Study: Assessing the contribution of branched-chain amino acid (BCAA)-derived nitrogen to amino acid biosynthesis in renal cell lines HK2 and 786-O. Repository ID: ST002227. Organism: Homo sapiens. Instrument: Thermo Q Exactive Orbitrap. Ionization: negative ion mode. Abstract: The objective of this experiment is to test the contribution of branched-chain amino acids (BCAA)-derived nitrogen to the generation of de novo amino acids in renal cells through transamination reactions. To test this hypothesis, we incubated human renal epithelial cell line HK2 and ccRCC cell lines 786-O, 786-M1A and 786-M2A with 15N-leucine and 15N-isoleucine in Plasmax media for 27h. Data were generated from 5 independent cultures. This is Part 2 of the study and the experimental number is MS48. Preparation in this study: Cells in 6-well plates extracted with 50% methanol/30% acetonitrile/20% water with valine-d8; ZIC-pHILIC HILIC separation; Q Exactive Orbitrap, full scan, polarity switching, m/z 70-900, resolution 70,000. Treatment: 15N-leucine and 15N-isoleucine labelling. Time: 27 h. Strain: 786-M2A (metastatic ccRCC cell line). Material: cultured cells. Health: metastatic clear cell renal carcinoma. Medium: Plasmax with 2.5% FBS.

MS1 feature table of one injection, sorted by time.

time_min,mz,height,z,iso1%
1.82,187.007,7.4e4,-,-
1.82,424.174,7.1e4,-,-
1.82,199.006,5.6e4,-,-
1.82,306.076,5.4e4,-,-
1.85,281.098,7.4e5,1,9
1.85,437.213,4.7e5,1,24
1.85,165.019,4.3e5,-,-
1.85,392.068,2.4e5,-,-
1.85,205.832,2.4e5,-,-
1.85,195.905,1.9e5,-,-
1.85,94.993,1.9e5,-,-
1.85,78.919,1.9e5,-,-
1.85,128.035,1.6e5,-,-
1.85,298.029,1.6e5,-,-
1.85,300.027,1.5e5,-,-
1.85,240.085,1.5e5,-,-
1.85,322.076,1.3e5,-,-
1.85,116.959,8.1e4,-,-
1.85,303.080,8.1e4,-,-
1.85,219.101,7.2e4,-,-
1.85,318.028,7.0e4,-,-
1.85,254.080,6.7e4,-,-
1.85,98.967,6.5e4,-,-
1.85,96.985,5.5e4,-,-
1.87,105.936,7.2e5,-,-
1.87,194.049,4.8e5,-,-
1.87,178.815,3.2e5,-,-
1.87,105.960,1.9e5,-,-
1.87,140.919,1.6e5,-,-
1.87,88.040,1.4e5,-,-
1.87,146.082,1.3e5,-,-
1.87,170.101,6.7e4,-,-
1.87,145.050,6.0e4,-,-
1.87,249.781,5.4e4,-,-
1.87,116.035,5.3e4,-,-
1.89,76.970,2.1e5,-,-
1.89,176.817,2.1e5,-,-
1.89,159.066,1.5e5,-,-
1.89,137.035,1.4e5,-,-
1.89,117.928,1.1e5,-,-
1.89,141.923,1.0e5,-,-
1.91,170.996,7.5e5,-,-
1.91,174.954,2.3e5,-,-
1.91,272.883,1.7e5,-,-
1.91,222.764,1.1e5,-,-
1.91,109.052,6.0e4,-,-
1.91,139.023,5.5e4,-,-
1.93,173.957,3.6e5,1,13
1.93,164.035,3.6e5,-,-
1.93,125.900,3.3e5,-,-
1.93,95.980,3.0e5,-,-
1.93,80.917,2.1e5,-,-
1.93,235.953,1.9e5,-,-
1.93,78.919,1.7e5,-,-
1.93,142.917,1.4e5,-,-
1.93,154.037,1.2e5,-,-
1.93,233.924,1.0e5,-,-
1.93,192.911,7.9e4,-,-
1.93,305.081,6.4e4,-,-
1.93,234.921,6.0e4,-,-
1.93,377.983,5.6e4,-,-
1.95,154.947,6.6e5,-,-
1.95,232.924,5.5e5,-,-
1.95,103.999,4.5e5,-,-
1.95,156.943,1.8e5,-,-
1.95,130.051,1.2e5,-,-
1.95,222.914,1.1e5,-,-
1.95,262.907,1.1e5,-,-
1.95,328.878,1.0e5,-,-
1.95,252.884,1.0e5,-,-
1.95,161.045,9.0e4,-,-
1.95,219.166,8.4e4,-,-
1.95,158.851,5.4e4,-,-
1.95,219.207,5.3e4,-,-
1.97,254.882,1.0e5,-,-
1.97,394.850,7.0e4,-,-
1.97,166.040,5.6e4,-,-
2.01,155.947,6.3e4,-,-
2.04,138.019,5.7e5,-,-
2.04,171.012,2.0e5,-,-
2.04,184.079,1.5e5,-,-
2.04,165.963,1.3e5,-,-
2.06,213.963,7.9e5,1,8
2.06,116.928,6.5e5,-,-
2.06,98.949,5.7e5,-,-
2.06,172.991,3.1e5,-,-
2.06,105.960,2.8e5,-,-
2.06,132.923,1.5e5,-,-
2.06,104.987,8.2e4,-,-
2.06,183.095,7.0e4,-,-
2.06,478.170,5.8e4,-,-
2.08,108.996,3.1e5,-,-
2.08,125.900,2.2e5,-,-
2.08,100.946,2.1e5,-,-
2.08,80.917,2.0e5,-,-
2.08,105.037,6.8e4,-,-
2.10,103.999,4.8e5,-,-
2.10,181.991,9.9e4,-,-
2.12,116.928,5.5e5,-,-
2.12,354.052,1.1e5,-,-
2.12,133.087,7.9e4,-,-
2.12,311.028,6.5e4,-,-
2.14,219.164,1.1e5,-,-
2.14,130.095,6.2e4,-,-
2.14,416.992,5.5e4,-,-
2.16,189.963,6.5e4,-,-
2.18,183.107,1.4e5,-,-
2.18,186.973,1.0e5,-,-
2.18,229.057,6.8e4,-,-
2.18,219.207,6.5e4,-,-
2.20,149.968,1.4e5,-,-
2.20,75.006,1.0e5,-,-
2.20,244.905,5.9e4,-,-
2.22,116.928,6.1e5,-,-
2.22,115.920,1.1e5,-,-
2.22,219.184,9.3e4,-,-
2.22,75.016,5.6e4,-,-
2.22,350.869,5.3e4,-,-
2.24,103.999,4.7e5,-,-
2.24,160.061,1.0e5,-,-
2.24,272.921,5.7e4,-,-
2.27,125.900,2.0e5,-,-
2.27,135.971,1.6e5,-,-
2.27,313.931,1.0e5,-,-
2.29,206.949,1.2e5,-,-
2.29,268.924,9.3e4,-,-
2.29,160.849,6.5e4,-,-
2.29,310.877,6.0e4,-,-
2.31,228.931,4.4e5,-,-
2.31,77.013,3.2e5,-,-
2.31,294.903,2.5e5,-,-
2.31,400.867,1.9e5,-,-
2.31,164.899,8.3e4,-,-
2.33,129.092,5.8e5,-,-
2.33,84.009,3.7e5,-,-
2.33,188.939,1.9e5,-,-
2.33,162.903,1.1e5,-,-
2.33,249.781,6.8e4,-,-
2.33,139.975,6.2e4,-,-
2.33,101.981,6.1e4,-,-
2.33,139.023,6.0e4,-,-
2.35,121.029,6.6e5,-,-
2.35,334.896,2.7e5,-,-
2.37,146.966,3.2e5,-,-
2.37,312.914,1.0e5,-,-
2.39,440.860,6.0e4,-,-
2.39,94.030,5.7e4,-,-
2.39,310.902,5.7e4,-,-
2.41,129.092,6.0e5,-,-
2.41,162.960,3.3e5,-,-
2.41,301.071,8.3e4,-,-
2.43,219.208,6.1e4,-,-
2.43,166.040,5.6e4,-,-
2.45,122.967,1.6e5,-,-
2.45,284.267,8.0e4,-,-
2.45,171.960,5.7e4,-,-
2.48,194.868,5.0e5,-,-
2.48,196.866,4.3e5,-,-
2.48,135.971,2.5e5,-,-
2.48,125.900,2.1e5,-,-
2.48,191.128,6.7e4,-,-
2.48,320.895,5.3e4,-,-
2.50,149.097,1.1e5,-,-
2.50,210.052,1.1e5,-,-
2.50,198.864,1.1e5,-,-
2.50,330.171,7.0e4,-,-
2.50,220.936,5.7e4,-,-
2.52,219.186,1.1e5,-,-
2.52,177.092,1.1e5,-,-
2.52,311.168,8.4e4,-,-
2.52,258.782,7.9e4,-,-
2.54,116.928,6.5e5,-,-
2.54,115.040,4.7e5,-,-
2.54,174.059,1.5e5,-,-
2.54,135.081,1.3e5,-,-
2.54,93.019,1.2e5,-,-
2.56,116.934,4.1e5,-,-
2.56,500.278,1.7e5,-,-
2.56,203.868,1.4e5,-,-
2.56,171.102,1.1e5,-,-
2.56,294.179,1.1e5,-,-
2.56,140.978,9.0e4,-,-
2.56,436.283,8.8e4,-,-
2.56,524.277,8.5e4,1,46
2.56,238.108,8.3e4,-,-
2.56,285.799,7.1e4,-,-
2.56,235.121,6.7e4,-,-
2.56,464.313,6.5e4,-,-
2.56,526.292,5.8e4,-,-
2.58,138.019,5.7e5,-,-
2.58,154.087,5.5e5,-,-
2.58,281.248,3.8e5,-,-
2.58,231.080,2.7e5,-,-
2.58,478.293,2.0e5,-,-
2.58,227.201,1.8e5,-,-
2.58,260.129,1.7e5,-,-
2.58,130.931,1.6e5,-,-
2.58,216.830,1.5e5,-,-
2.58,556.325,1.4e5,-,-
2.58,205.867,1.3e5,-,-
